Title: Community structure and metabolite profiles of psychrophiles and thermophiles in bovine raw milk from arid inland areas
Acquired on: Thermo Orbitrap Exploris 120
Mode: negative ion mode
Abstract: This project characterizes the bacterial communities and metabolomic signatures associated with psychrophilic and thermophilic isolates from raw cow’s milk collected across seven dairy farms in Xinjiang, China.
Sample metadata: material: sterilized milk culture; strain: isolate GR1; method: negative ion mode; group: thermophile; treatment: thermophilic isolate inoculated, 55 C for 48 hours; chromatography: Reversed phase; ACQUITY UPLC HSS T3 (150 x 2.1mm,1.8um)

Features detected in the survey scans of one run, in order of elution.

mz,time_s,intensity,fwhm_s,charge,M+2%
151.007,403,8.5e4,1,-,-
961.612,403,6.0e4,2,-,-
150.009,403,1.3e5,2,-,-
470.215,403,7.2e4,2,-,-
571.450,404,2.1e5,11,1,-
609.394,404,1.8e5,6,-,-
653.423,404,1.8e5,2,-,-
849.599,404,1.6e5,11,1,-
565.231,404,1.0e5,1,-,-
650.091,404,9.2e4,12,-,-
405.090,404,9.2e4,18,-,-
682.513,404,8.2e4,4,-,-
457.227,404,7.3e4,2,-,-
562.416,404,2.3e5,2,-,-
443.350,404,2.1e5,13,-,-
795.598,404,8.8e4,5,-,-
527.339,404,1.2e5,4,-,-
323.172,404,1.2e5,2,-,-
715.131,404,1.0e5,5,-,-
855.597,404,9.8e4,6,-,-
467.448,404,8.7e4,4,-,-
800.547,405,1.7e5,13,-,-
823.583,405,1.6e5,12,1,-
508.351,405,1.2e5,19,-,-
849.652,405,1.0e5,7,-,-
768.554,405,1.0e5,3,-,-
820.565,405,1.0e5,6,-,-
367.230,405,7.8e4,3,-,-
847.651,405,2.1e5,15,-,-
472.389,405,1.9e5,19,-,-
700.416,405,1.7e5,3,-,-
756.595,405,1.3e5,6,-,-
807.593,405,1.3e5,10,-,-
533.317,405,1.3e5,6,-,-
424.425,405,1.3e5,3,-,-
648.093,405,1.3e5,1,-,-
889.680,405,1.2e5,8,-,-
464.313,405,1.0e5,14,-,-
778.394,405,8.8e4,4,-,-
134.892,405,7.5e4,4,-,-
283.171,405,2.1e5,2,-,-
377.248,405,1.9e5,4,-,-
953.195,405,1.9e5,3,-,-
395.276,405,1.5e5,3,-,-
489.306,405,1.2e5,1,-,-
724.989,405,1.1e5,1,-,-
674.398,405,1.1e5,2,-,-
891.174,405,1.1e5,3,-,-
701.536,405,1.1e5,3,-,-
347.012,405,9.8e4,2,-,-
625.355,405,9.5e4,5,-,-
473.172,405,9.1e4,2,-,-
657.122,405,8.7e4,3,-,-
955.186,405,8.4e4,3,-,-
369.145,405,8.0e4,1,-,-
323.154,405,7.4e4,3,-,-
655.391,406,1.5e5,2,-,-
600.523,406,1.4e5,16,-,-
827.566,406,1.3e5,8,-,-
566.325,406,1.0e5,2,-,-
985.703,406,8.4e4,6,-,-
453.302,406,2.1e5,3,-,-
801.610,406,1.8e5,2,-,-
621.432,406,1.7e5,9,-,-
976.737,406,1.3e5,3,-,-
803.565,407,1.7e5,18,-,-
860.693,407,1.6e5,16,-,-
855.662,407,1.3e5,9,-,-
256.237,407,1.1e5,15,-,-
725.498,407,2.2e5,10,-,-
854.593,407,2.0e5,16,-,-
627.505,407,1.7e5,2,-,-
482.334,407,1.3e5,8,-,-
833.667,407,1.3e5,7,-,-
601.525,407,1.2e5,9,-,-
313.276,407,1.2e5,3,-,-
717.529,407,1.7e5,14,-,-
520.178,407,1.4e5,14,-,-
855.194,407,1.4e5,3,-,-
726.546,407,1.0e5,3,-,-
544.281,407,9.5e4,11,-,-
776.365,407,9.4e4,5,-,-
778.563,407,1.9e5,13,-,-
868.647,407,1.9e5,16,-,-
707.382,407,1.9e5,1,-,-
835.620,407,1.9e5,21,-,-
856.609,407,1.6e5,10,-,-
954.707,407,1.4e5,2,-,-
712.491,407,1.3e5,2,-,-
959.751,407,1.2e5,3,-,-
871.669,407,1.1e5,2,-,-
698.388,407,1.0e5,2,-,-
470.215,407,9.7e4,2,-,-
284.268,407,9.6e4,16,-,-
688.494,408,2.2e5,17,-,-
695.258,408,2.1e5,2,-,-
692.138,408,1.5e5,21,-,-
953.521,408,1.2e5,2,-,-
641.201,408,1.1e5,7,-,-
546.332,408,1.1e5,3,-,-
